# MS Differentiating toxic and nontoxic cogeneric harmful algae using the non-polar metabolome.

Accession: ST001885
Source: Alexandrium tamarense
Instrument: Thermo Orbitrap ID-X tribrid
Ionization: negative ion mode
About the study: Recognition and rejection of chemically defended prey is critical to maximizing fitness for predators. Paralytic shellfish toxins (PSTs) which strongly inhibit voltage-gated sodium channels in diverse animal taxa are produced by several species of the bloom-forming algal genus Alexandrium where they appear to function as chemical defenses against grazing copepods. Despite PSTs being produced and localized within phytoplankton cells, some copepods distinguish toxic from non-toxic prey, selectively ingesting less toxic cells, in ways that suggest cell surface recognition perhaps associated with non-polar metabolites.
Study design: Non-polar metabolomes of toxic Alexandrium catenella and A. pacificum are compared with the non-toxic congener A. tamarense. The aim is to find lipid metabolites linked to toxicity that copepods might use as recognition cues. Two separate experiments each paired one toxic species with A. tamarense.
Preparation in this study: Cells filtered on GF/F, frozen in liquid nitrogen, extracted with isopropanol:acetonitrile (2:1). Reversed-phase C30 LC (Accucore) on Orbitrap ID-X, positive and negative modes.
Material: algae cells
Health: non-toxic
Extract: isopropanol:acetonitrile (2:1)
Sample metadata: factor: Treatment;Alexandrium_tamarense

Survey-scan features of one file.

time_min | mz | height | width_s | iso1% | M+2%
1.62 | 451.039 | 8.9e4 | 13 | - | -
1.62 | 440.998 | 8.0e4 | 11 | - | -
1.63 | 547.348 | 1.9e5 | 2 | - | -
1.63 | 477.271 | 1.6e5 | 8 | - | -
1.63 | 861.410 | 1.4e5 | 27 | - | -
1.63 | 473.004 | 8.4e4 | 23 | - | -
1.64 | 675.355 | 2.7e5 | 11 | - | -
1.64 | 295.228 | 1.5e5 | 6 | - | -
1.64 | 339.199 | 8.3e4 | 6 | - | -
1.64 | 707.344 | 5.2e5 | 7 | 48 | 9
1.64 | 341.212 | 3.5e5 | 9 | 20 | -
1.64 | 720.345 | 2.5e5 | 11 | - | -
1.64 | 505.011 | 8.4e4 | 9 | - | -
1.65 | 421.227 | 4.5e5 | 10 | - | -
1.65 | 547.348 | 3.2e5 | 3 | - | -
1.65 | 546.332 | 1.4e5 | 3 | - | -
1.65 | 249.150 | 8.9e4 | 8 | - | -
1.66 | 466.295 | 2.3e5 | 7 | 38 | 49
1.67 | 721.348 | 1.1e5 | 11 | - | -
1.67 | 862.414 | 8.2e4 | 23 | - | -
1.68 | 397.227 | 2.9e5 | 8 | 25 | -
1.68 | 895.434 | 9.9e4 | 9 | 62 | -
1.68 | 611.032 | 8.1e4 | 19 | - | -
1.69 | 435.312 | 3.3e5 | 7 | 39 | -
1.69 | 411.254 | 2.6e5 | 7 | 40 | -
1.69 | 450.268 | 2.3e5 | 4 | - | -
1.69 | 397.238 | 2.0e5 | 4 | 28 | -
1.69 | 1236.723 | 1.6e5 | 8 | - | -
1.69 | 771.381 | 1.4e5 | 8 | 38 | -
1.69 | 173.436 | 1.4e5 | 6 | - | -
1.69 | 618.960 | 1.3e5 | 6 | - | -
1.69 | 610.375 | 1.2e5 | 9 | - | -
1.69 | 754.295 | 1.2e5 | 10 | - | -
1.69 | 547.334 | 8.1e4 | 8 | - | -
1.70 | 451.260 | 1.2e5 | 6 | - | -
1.71 | 1144.680 | 2.1e5 | 7 | 67 | -
1.71 | 736.323 | 1.3e5 | 10 | - | -
1.71 | 709.288 | 1.0e5 | 8 | - | -
1.72 | 1729.099 | 4.8e5 | 4 | 116 | 54
1.72 | 381.264 | 2.8e5 | 7 | 36 | -
1.72 | 1235.719 | 2.0e5 | 8 | - | -
1.72 | 501.287 | 1.8e5 | 8 | 41 | -
1.72 | 1157.703 | 1.6e5 | 7 | 58 | -
1.72 | 704.442 | 1.2e5 | 4 | - | -
1.72 | 854.546 | 1.1e5 | 5 | - | -
1.72 | 1268.711 | 1.0e5 | 8 | 58 | -
1.72 | 676.358 | 9.7e4 | 8 | - | -
1.72 | 683.401 | 9.6e4 | 7 | - | -
1.72 | 788.975 | 8.3e4 | 5 | - | -
1.73 | 547.348 | 4.9e5 | 4 | - | -
1.73 | 1447.918 | 1.2e5 | 5 | 103 | 56
1.74 | 441.253 | 2.1e5 | 7 | - | -
1.74 | 355.285 | 1.5e5 | 12 | - | -
1.74 | 447.255 | 9.3e4 | 7 | - | -
1.74 | 506.303 | 9.0e4 | 7 | - | -
1.74 | 602.137 | 8.4e4 | 7 | - | -
1.74 | 1252.716 | 8.0e4 | 9 | 83 | -
1.74 | 610.636 | 8.0e4 | 7 | - | -
1.75 | 711.267 | 3.9e5 | 8 | 39 | 12
1.75 | 703.438 | 2.4e5 | 4 | - | -
1.75 | 560.315 | 1.3e5 | 7 | - | -
1.75 | 1023.517 | 1.1e5 | 6 | - | -
1.75 | 369.301 | 1.1e5 | 8 | - | -
1.75 | 673.414 | 9.5e4 | 3 | - | -
1.75 | 702.442 | 8.5e4 | 4 | - | -
1.76 | 562.253 | 2.3e5 | 3 | - | -
1.76 | 485.280 | 1.6e5 | 4 | - | -
1.76 | 357.207 | 1.5e5 | 6 | - | -
1.76 | 651.299 | 1.4e5 | 4 | - | -
1.76 | 421.221 | 1.3e5 | 5 | - | -
1.76 | 579.027 | 1.0e5 | 9 | - | -
1.76 | 393.228 | 8.0e4 | 6 | - | -
1.76 | 297.244 | 2.5e5 | 7 | 24 | -
1.76 | 583.038 | 8.3e4 | 34 | - | -
1.77 | 250.145 | 1.9e5 | 6 | - | -
1.77 | 529.306 | 1.4e5 | 5 | - | -
1.77 | 393.172 | 1.4e5 | 4 | - | -
1.77 | 437.023 | 1.1e5 | 6 | - | -
1.77 | 569.022 | 9.0e4 | 26 | - | -
1.77 | 573.331 | 8.4e4 | 6 | - | -
1.78 | 392.247 | 2.4e5 | 6 | - | -
1.78 | 692.352 | 2.2e5 | 9 | - | -
1.78 | 291.008 | 1.6e5 | 13 | - | -
1.78 | 653.301 | 1.6e5 | 5 | 61 | -
1.78 | 1053.510 | 1.0e5 | 16 | - | -
1.78 | 617.357 | 9.9e4 | 4 | - | -
1.78 | 551.033 | 8.1e4 | 30 | - | -
1.79 | 837.431 | 2.1e5 | 4 | 46 | -
1.79 | 805.326 | 2.0e5 | 7 | - | -
1.79 | 499.269 | 1.3e5 | 4 | - | -
1.79 | 341.004 | 1.2e5 | 19 | - | -
1.79 | 487.020 | 1.0e5 | 45 | - | -
1.81 | 520.350 | 3.4e5 | 6 | 27 | -
1.81 | 197.808 | 2.0e5 | 4 | - | -
1.81 | 195.811 | 1.5e5 | 4 | - | -
1.81 | 623.273 | 1.4e5 | 4 | - | -
1.81 | 857.433 | 1.3e5 | 18 | - | -
1.81 | 634.359 | 1.2e5 | 3 | - | -
1.81 | 199.805 | 1.2e5 | 4 | - | -
1.81 | 200.859 | 1.1e5 | 7 | - | -
1.81 | 558.364 | 9.2e4 | 4 | - | -
1.81 | 170.833 | 9.0e4 | 9 | - | -
1.81 | 523.350 | 8.5e4 | 4 | - | -
1.82 | 481.258 | 5.2e5 | 7 | 25 | -
1.82 | 571.288 | 1.6e5 | 4 | - | -
1.82 | 656.401 | 1.5e5 | 7 | 42 | -
1.82 | 719.365 | 1.4e5 | 8 | - | -
1.82 | 1021.502 | 1.4e5 | 8 | 64 | -
1.82 | 806.329 | 1.4e5 | 7 | - | -
1.82 | 1023.518 | 1.4e5 | 7 | 56 | -
1.82 | 423.007 | 1.3e5 | 16 | - | -
1.82 | 861.464 | 1.3e5 | 8 | - | -
1.82 | 419.032 | 1.1e5 | 9 | - | -
1.82 | 635.307 | 1.0e5 | 6 | - | -
1.82 | 675.248 | 9.6e4 | 3 | - | -
1.82 | 797.042 | 9.5e4 | 7 | - | -
1.82 | 741.260 | 8.8e4 | 4 | - | -
1.82 | 731.365 | 8.2e4 | 8 | 68 | -
1.82 | 483.009 | 8.1e4 | 24 | - | -
1.82 | 401.005 | 8.0e4 | 7 | - | -
1.82 | 435.007 | 8.0e4 | 13 | - | -
1.84 | 340.203 | 4.9e5 | 4 | - | -
1.85 | 701.210 | 1.3e5 | 7 | 54 | -
1.85 | 756.433 | 1.1e5 | 6 | - | -
1.85 | 668.957 | 9.0e4 | 9 | - | -
1.85 | 697.048 | 8.2e4 | 20 | - | -
1.86 | 725.379 | 2.7e5 | 4 | 41 | -
1.86 | 671.200 | 2.3e5 | 4 | 32 | -
1.86 | 441.265 | 1.3e5 | 6 | - | -
1.86 | 1665.958 | 1.1e5 | 35 | 44 | -
1.86 | 367.285 | 1.1e5 | 7 | - | -
1.86 | 936.468 | 8.3e4 | 6 | - | -
1.86 | 333.018 | 8.2e4 | 9 | - | -
1.87 | 707.470 | 3.4e5 | 3 | 46 | -
1.87 | 733.380 | 1.7e5 | 7 | 38 | -
1.87 | 449.236 | 1.4e5 | 5 | - | -
1.87 | 419.302 | 1.4e5 | 12 | - | -
1.87 | 276.992 | 1.1e5 | 8 | - | -
1.87 | 370.994 | 8.7e4 | 11 | - | -
1.87 | 706.473 | 8.0e4 | 3 | - | -
1.88 | 423.236 | 2.5e5 | 6 | - | -
1.88 | 159.975 | 2.3e5 | 11 | - | -
1.88 | 341.206 | 1.9e5 | 3 | - | -
1.88 | 506.162 | 1.7e5 | 5 | - | -
1.88 | 418.263 | 1.7e5 | 6 | - | -
1.88 | 861.434 | 1.5e5 | 6 | - | -
1.88 | 241.011 | 1.0e5 | 9 | - | -
1.88 | 519.027 | 9.6e4 | 15 | - | -
1.88 | 449.164 | 9.2e4 | 3 | - | -
1.88 | 395.244 | 8.5e4 | 5 | - | -
1.88 | 519.274 | 1.9e5 | 6 | 30 | -
1.88 | 353.215 | 1.8e5 | 4 | - | -
1.88 | 671.474 | 1.4e5 | 7 | - | -
1.88 | 688.180 | 1.4e5 | 6 | - | -
1.88 | 362.237 | 1.2e5 | 5 | - | -
1.88 | 156.981 | 9.6e4 | 8 | - | -
1.88 | 669.278 | 8.7e4 | 6 | - | -
1.88 | 451.039 | 8.2e4 | 22 | - | -
1.89 | 824.447 | 1.9e5 | 6 | 54 | -
1.89 | 689.445 | 1.8e5 | 3 | 41 | -
1.89 | 541.279 | 1.5e5 | 5 | 47 | -
1.89 | 411.242 | 1.3e5 | 4 | - | -
1.89 | 192.989 | 1.0e5 | 13 | - | -
1.89 | 831.454 | 8.4e4 | 7 | - | -
1.89 | 836.499 | 8.2e4 | 3 | - | -
1.89 | 849.420 | 8.0e4 | 7 | - | -
1.90 | 863.426 | 3.2e5 | 4 | 56 | -
1.90 | 757.511 | 2.6e5 | 6 | 40 | -
1.90 | 962.490 | 1.9e5 | 6 | 63 | -
1.90 | 869.548 | 1.4e5 | 6 | 73 | -
1.90 | 823.542 | 1.2e5 | 6 | 50 | -
1.90 | 711.487 | 1.1e5 | 3 | - | -
1.90 | 889.442 | 1.0e5 | 7 | 55 | -
1.90 | 944.480 | 9.5e4 | 7 | - | -
1.90 | 587.268 | 9.5e4 | 4 | - | -
1.90 | 599.299 | 9.4e4 | 4 | - | -
1.90 | 723.305 | 9.2e4 | 4 | - | -
1.90 | 295.228 | 9.0e4 | 5 | - | -
1.90 | 897.387 | 8.5e4 | 5 | - | -
1.90 | 661.153 | 8.4e4 | 6 | - | -
1.90 | 985.551 | 8.2e4 | 3 | - | -
1.91 | 629.225 | 2.4e5 | 3 | 50 | -
1.91 | 1263.360 | 1.6e5 | 5 | 104 | 62
1.91 | 835.415 | 1.5e5 | 4 | 47 | -
1.91 | 819.420 | 1.3e5 | 6 | - | -
1.91 | 935.465 | 1.2e5 | 6 | - | -
1.91 | 969.433 | 1.1e5 | 2 | - | -
1.91 | 383.223 | 1.1e5 | 6 | - | -
1.91 | 903.530 | 9.9e4 | 2 | - | -
1.91 | 439.307 | 8.3e4 | 4 | - | -
1.92 | 264.161 | 1.3e5 | 9 | - | -
1.92 | 699.357 | 1.1e5 | 6 | - | -
1.93 | 737.171 | 3.1e5 | 6 | 50 | 16
1.93 | 1293.371 | 2.7e5 | 3 | 95 | 65
1.93 | 783.162 | 2.4e5 | 3 | 50 | -
1.93 | 1247.365 | 2.3e5 | 4 | 101 | 58
1.93 | 891.457 | 1.3e5 | 6 | 68 | 35
1.93 | 717.396 | 9.7e4 | 3 | - | -
1.93 | 695.368 | 8.2e4 | 4 | - | -
1.94 | 536.345 | 4.5e5 | 6 | 38 | -
